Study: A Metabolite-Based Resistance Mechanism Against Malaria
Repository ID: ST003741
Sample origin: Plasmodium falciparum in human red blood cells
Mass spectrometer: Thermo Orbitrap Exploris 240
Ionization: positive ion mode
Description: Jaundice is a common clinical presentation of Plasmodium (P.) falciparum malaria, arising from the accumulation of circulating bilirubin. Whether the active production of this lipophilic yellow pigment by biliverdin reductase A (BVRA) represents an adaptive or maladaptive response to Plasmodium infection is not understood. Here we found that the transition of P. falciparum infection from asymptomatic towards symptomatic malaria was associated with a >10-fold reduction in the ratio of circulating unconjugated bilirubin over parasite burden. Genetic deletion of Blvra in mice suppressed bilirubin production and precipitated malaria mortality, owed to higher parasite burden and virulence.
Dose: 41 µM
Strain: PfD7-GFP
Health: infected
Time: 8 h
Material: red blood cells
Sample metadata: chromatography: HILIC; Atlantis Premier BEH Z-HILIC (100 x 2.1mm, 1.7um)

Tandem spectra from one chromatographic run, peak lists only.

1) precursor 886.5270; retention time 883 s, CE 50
> 50 %: 110.0710
15–50 %: 115.8980,120.0806,129.1020

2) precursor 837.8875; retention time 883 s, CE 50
> 50 %: 110.0713,110.3344,204.8553

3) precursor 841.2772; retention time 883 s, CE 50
> 50 %: 654.3591,767.4391
15–50 %: 412.2221,441.1935,445.2079,467.1873,484.2794,497.2131,524.2473,553.3055,637.3237,655.3591,656.3703,693.3701,742.3915,750.4261,768.4402,772.4268,773.4269,791.4091,813.4220,820.4800

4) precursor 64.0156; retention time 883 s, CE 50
> 50 %: 40.4686,41.6466

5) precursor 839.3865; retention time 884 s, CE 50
> 50 %: 110.0714,120.0808,129.1026
15–50 %: 93.0198,111.0736,554.2812

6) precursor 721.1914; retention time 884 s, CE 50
> 50 %: 721.3366,855.9429,937.1893,2203.7617,4293.9658

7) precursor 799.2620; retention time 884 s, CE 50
> 50 %: 654.3649

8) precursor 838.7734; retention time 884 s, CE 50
> 50 %: 110.0713
15–50 %: 132.1951,228.4221,241.3072,281.8409,589.6483

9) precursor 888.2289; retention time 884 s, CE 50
> 50 %: 110.0715
15–50 %: 120.0805,185.0862,227.9529

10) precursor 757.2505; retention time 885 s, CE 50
> 50 %: 654.3657
15–50 %: 489.2592,538.2460

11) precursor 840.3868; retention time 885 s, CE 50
> 50 %: 569.3454,580.7525

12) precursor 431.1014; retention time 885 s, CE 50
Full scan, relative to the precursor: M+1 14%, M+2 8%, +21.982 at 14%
> 50 %: 84.0442,85.0398,126.0342,130.0497,131.0457,177.0325,302.0605
15–50 %: 68.0233,104.8861,112.8483,140.0976,231.0432,308.2314

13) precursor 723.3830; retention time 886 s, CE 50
> 50 %: 863.3207,4133.6489

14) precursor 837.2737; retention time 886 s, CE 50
> 50 %: 442.4832,466.3228,616.0839

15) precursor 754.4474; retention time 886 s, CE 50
> 50 %: 103.4453,105.3629,110.5761,569.0234

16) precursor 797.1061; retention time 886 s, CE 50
> 50 %: 553.3078,637.3392,654.3599,655.3613,749.4516,767.4391,768.4471
15–50 %: 410.7467,467.1855,475.2408,537.2852,538.2236,550.3160,623.3438,671.3700,766.4333,772.4280,776.4424

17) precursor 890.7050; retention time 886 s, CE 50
> 50 %: 654.3595,767.4362
15–50 %: 405.2256,467.1891,484.2867,528.2453,536.2959,538.2249,553.3066,637.3263,655.3583,656.3712,728.9067,749.4465,768.4425,772.4259,772.9255,795.4109,820.4786,822.4102,865.4641,866.5084

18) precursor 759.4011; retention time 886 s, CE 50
> 50 %: 714.1487,752.5010,756.5109

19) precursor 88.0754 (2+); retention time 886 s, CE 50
> 50 %: 70.0650,88.0756
15–50 %: 43.0179
4–15 %: 40.2578,42.0035,59.3284,65.1645,65.6239

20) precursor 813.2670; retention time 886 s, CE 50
> 50 %: 110.0711
15–50 %: 86.0964,120.0807,401.7635

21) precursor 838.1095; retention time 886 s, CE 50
> 50 %: 110.0716,173.0113,483.2258,700.0014

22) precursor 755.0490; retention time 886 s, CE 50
> 50 %: 96.0601,193.2070,391.6926,477.4221

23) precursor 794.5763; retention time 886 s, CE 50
> 50 %: 110.0717,132.0449,194.1881,219.1059,769.8663

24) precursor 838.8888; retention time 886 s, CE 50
> 50 %: 110.0712
15–50 %: 120.0803,129.0555,129.1019,150.1188,257.2283,293.1739

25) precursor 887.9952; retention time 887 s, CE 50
> 50 %: 110.0712
15–50 %: 120.0812,129.1025,280.0380,669.9416

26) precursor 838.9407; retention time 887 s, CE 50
> 50 %: 110.0712,129.1025
15–50 %: 120.0803,239.9467

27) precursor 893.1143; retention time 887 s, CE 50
> 50 %: 654.3555,767.4410
15–50 %: 433.3483,599.7005

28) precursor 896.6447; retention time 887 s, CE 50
> 50 %: 654.3544,658.5914

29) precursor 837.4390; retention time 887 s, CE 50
> 50 %: 110.0714
15–50 %: 95.6102,98.4143,140.7269

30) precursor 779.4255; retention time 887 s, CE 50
> 50 %: 84.0444,84.0805,86.0966,110.0711,129.1020,576.8478
15–50 %: 127.0857,185.1309,240.8428,241.2977,454.4936
